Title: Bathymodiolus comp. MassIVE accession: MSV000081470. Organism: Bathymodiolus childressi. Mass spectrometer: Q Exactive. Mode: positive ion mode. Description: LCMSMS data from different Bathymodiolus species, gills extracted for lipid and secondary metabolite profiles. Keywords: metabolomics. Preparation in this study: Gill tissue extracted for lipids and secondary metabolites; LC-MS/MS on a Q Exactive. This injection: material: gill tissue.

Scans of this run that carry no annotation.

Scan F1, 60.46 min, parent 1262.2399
- large [>20%]: 521.8489 / 523.8479 / 609.7772 / 615.7694 / 616.7704 / 617.7689 / 635.7525 / 641.7488 / 642.7510 / 643.7478 / 659.7595 / 661.7584
- small [<20%]: 525.8470 / 660.7623

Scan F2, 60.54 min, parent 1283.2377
- large [>20%]: 519.8513 / 521.8495 / 523.8481 / 613.7711 / 614.7737 / 615.7706 / 639.7509 / 640.7529 / 641.7496 / 659.7606
- small [<20%]: 522.8503 / 574.6719 / 657.7625 / 658.7653

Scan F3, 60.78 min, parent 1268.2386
- large [>20%]: 517.8515 / 519.8510 / 521.8491 / 611.7748 / 613.7734 / 614.7775 / 615.7693 / 637.7531 / 639.7486 / 640.7487 / 641.7485 / 655.7672 / 659.7599
- small [<20%]: 523.8485

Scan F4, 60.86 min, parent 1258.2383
- large [>20%]: 517.8544 / 519.8514 / 521.8493 / 611.7747 / 612.7761 / 613.7725 / 637.7535 / 638.7562 / 639.7515 / 657.7624
- small [<20%]: 572.6738 / 615.7712 / 640.7529 / 641.7512

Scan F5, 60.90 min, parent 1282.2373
- large [>20%]: 519.8508 / 521.8491 / 611.7742 / 612.7772 / 613.7723 / 637.7535 / 639.7513 / 657.7621
- small [<20%]: 517.8531 / 520.8511 / 572.6733 / 638.7551 / 655.7631 / 656.7649

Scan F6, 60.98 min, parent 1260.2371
- large [>20%]: 519.8506 / 521.8483 / 523.8466 / 613.7723 / 614.7755 / 615.7704 / 639.7509 / 640.7536 / 641.7493 / 659.7606
- small [<20%]: 522.8522 / 633.7607 / 643.7480 / 657.7637

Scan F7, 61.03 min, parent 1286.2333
- large [>20%]: 521.8488 / 523.8467 / 615.7696 / 616.7714 / 617.7684 / 641.7496 / 642.7505 / 643.7471 / 659.7592 / 660.7610 / 661.7574
- small [<20%]: 519.8506 / 522.8505 / 525.8447

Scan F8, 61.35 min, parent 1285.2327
- large [>20%]: 521.8494 / 523.8476 / 615.7703 / 616.7723 / 617.7682 / 641.7496 / 642.7512 / 643.7473 / 659.7607 / 661.7581
- small [<20%]: 519.8508 / 522.8486 / 576.6681 / 660.7618

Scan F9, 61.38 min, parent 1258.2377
- large [>20%]: 517.8530 / 519.8517 / 521.8488 / 611.7742 / 613.7724 / 637.7552 / 639.7515 / 657.7625
- small [<20%]: 572.6741 / 612.7761 / 615.7714 / 638.7557 / 641.7489 / 643.7503

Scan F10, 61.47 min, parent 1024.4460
- large [>20%]: 86.0969 / 146.9816 / 619.4689
- small [<20%]: 184.0727 / 339.2899 / 498.2956 / 597.4857 / 620.4752 / 732.4494 / 743.4539

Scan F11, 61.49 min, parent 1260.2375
- large [>20%]: 519.8513 / 521.8492 / 523.8473 / 613.7719 / 614.7748 / 615.7705 / 639.7530 / 640.7533 / 641.7495 / 659.7600
- small [<20%]: 574.6741 / 642.7509 / 657.7601 / 658.7644

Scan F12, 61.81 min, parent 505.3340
- large [>20%]: 86.0969 / 505.3364
- small [<20%]: 87.1002 / 95.0859 / 124.9999 / 163.0154 / 181.0260 / 184.0733 / 338.8008 / 340.7985 / 342.7958 / 364.7794 / 445.2711 / 446.2742

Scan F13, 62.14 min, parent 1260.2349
- large [>20%]: 519.8503 / 521.8492 / 523.8470 / 613.7728 / 614.7729 / 615.7705 / 639.7505 / 640.7509 / 641.7494 / 659.7606
- small [<20%]: 522.8502 / 574.6718 / 657.7649 / 658.7647

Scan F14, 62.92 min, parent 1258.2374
- large [>20%]: 519.8511 / 521.8484 / 611.7726 / 613.7725 / 637.7534 / 638.7548 / 639.7514 / 657.7624
- small [<20%]: 517.8525 / 572.6737 / 612.7759 / 640.7510 / 655.7636 / 656.7662

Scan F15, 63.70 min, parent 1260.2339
- large [>20%]: 519.8510 / 521.8486 / 523.8474 / 613.7718 / 614.7734 / 615.7704 / 639.7515 / 640.7528 / 641.7487 / 659.7597
- small [<20%]: 574.6709 / 595.4689 / 657.7612 / 658.7632

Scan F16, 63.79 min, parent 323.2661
- large [>20%]: 262.2139 / 294.8353
- small [<20%]: 59.0499 / 101.0600 / 232.8349 / 250.8451 / 263.2169 / 264.2305 / 276.8253 / 295.8347 / 308.2432 / 323.2648

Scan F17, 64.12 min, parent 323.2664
- large [>20%]: 262.2139 / 294.8357
- small [<20%]: 59.0499 / 86.0969 / 232.8351 / 250.8466 / 263.2176 / 264.2306 / 264.9449 / 276.8251 / 282.9572 / 295.8367 / 308.2438 / 323.2644

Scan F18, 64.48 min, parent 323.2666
- large [>20%]: 262.2139 / 294.8354
- small [<20%]: 57.0707 / 59.0499 / 69.0705 / 101.0601 / 232.8354 / 250.8456 / 263.2173 / 264.2281 / 276.8247 / 295.8361 / 308.2426 / 323.2650

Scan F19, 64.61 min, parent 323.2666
- large [>20%]: 262.2141 / 294.8355
- small [<20%]: 59.0499 / 232.8351 / 250.8463 / 263.2175 / 264.2287 / 276.8248 / 295.8367 / 308.2434 / 323.2652

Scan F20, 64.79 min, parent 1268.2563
- large [>20%]: 517.8538 / 519.8509 / 521.8489 / 611.7734 / 612.7754 / 613.7731 / 637.7531 / 638.7556 / 639.7516 / 657.7625
- small [<20%]: 104.1073 / 520.8539 / 572.6723 / 655.7646

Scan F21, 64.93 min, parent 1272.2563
- large [>20%]: 519.8504 / 521.8485 / 523.8469 / 615.7698 / 616.7712 / 617.7684 / 641.7488 / 642.7515 / 643.7476 / 659.7580 / 661.7579
- small [<20%]: 146.9817 / 525.8456 / 660.7614

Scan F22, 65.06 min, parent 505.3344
- large [>20%]: 86.0969 / 505.3366
- small [<20%]: 71.0736 / 87.1002 / 95.0859 / 124.9999 / 163.0153 / 181.0259 / 184.0733 / 338.8008 / 340.7988 / 342.7970 / 445.2714 / 446.2751

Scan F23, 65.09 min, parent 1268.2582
- large [>20%]: 517.8538 / 519.8516 / 521.8489 / 611.7742 / 612.7744 / 613.7728 / 637.7535 / 639.7515 / 657.7625
- small [<20%]: 184.0731 / 572.6724 / 638.7554 / 640.7509 / 655.7627

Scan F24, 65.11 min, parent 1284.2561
- large [>20%]: 517.8535 / 519.8516 / 521.8486 / 611.7739 / 612.7760 / 613.7723 / 637.7534 / 638.7556 / 639.7515 / 657.7625
- small [<20%]: 500.3126 / 572.6736 / 640.7532 / 655.7650

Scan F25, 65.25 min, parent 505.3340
- large [>20%]: 86.0968 / 505.3377
- small [<20%]: 71.0736 / 83.0859 / 87.1001 / 95.0858 / 124.9998 / 163.0152 / 181.0257 / 184.0730 / 445.2709 / 446.2739

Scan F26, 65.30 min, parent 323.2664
- large [>20%]: 262.2140 / 294.8355
- small [<20%]: 59.0500 / 101.0600 / 232.8348 / 250.8458 / 263.2174 / 264.2297 / 276.8248 / 295.8366 / 308.2425 / 323.2652

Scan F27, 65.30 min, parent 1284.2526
- large [>20%]: 517.8533 / 519.8514 / 521.8490 / 611.7736 / 613.7729 / 637.7548 / 638.7556 / 639.7518 / 657.7628
- small [<20%]: 104.1073 / 500.3132 / 572.6734 / 612.7767 / 655.7646

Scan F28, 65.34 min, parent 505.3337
- large [>20%]: 86.0969 / 505.3374
- small [<20%]: 71.0736 / 81.0705 / 83.0859 / 87.1002 / 95.0859 / 124.9999 / 163.0153 / 181.0257 / 184.0733 / 338.8011 / 445.2712 / 446.2747

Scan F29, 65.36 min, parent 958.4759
- large [>20%]: 86.0968 / 146.9816 / 621.4844 / 622.4878
- small [<20%]: 71.0735 / 81.0704 / 83.0860 / 95.0859 / 104.1074 / 184.0739 / 339.2891 / 599.5033 / 600.5042 / 745.4769

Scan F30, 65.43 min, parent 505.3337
- large [>20%]: 86.0969 / 505.3369
- small [<20%]: 71.0736 / 81.0704 / 87.1002 / 95.0858 / 97.1015 / 124.9999 / 163.0153 / 181.0259 / 184.0731 / 340.7977 / 445.2711 / 446.2743
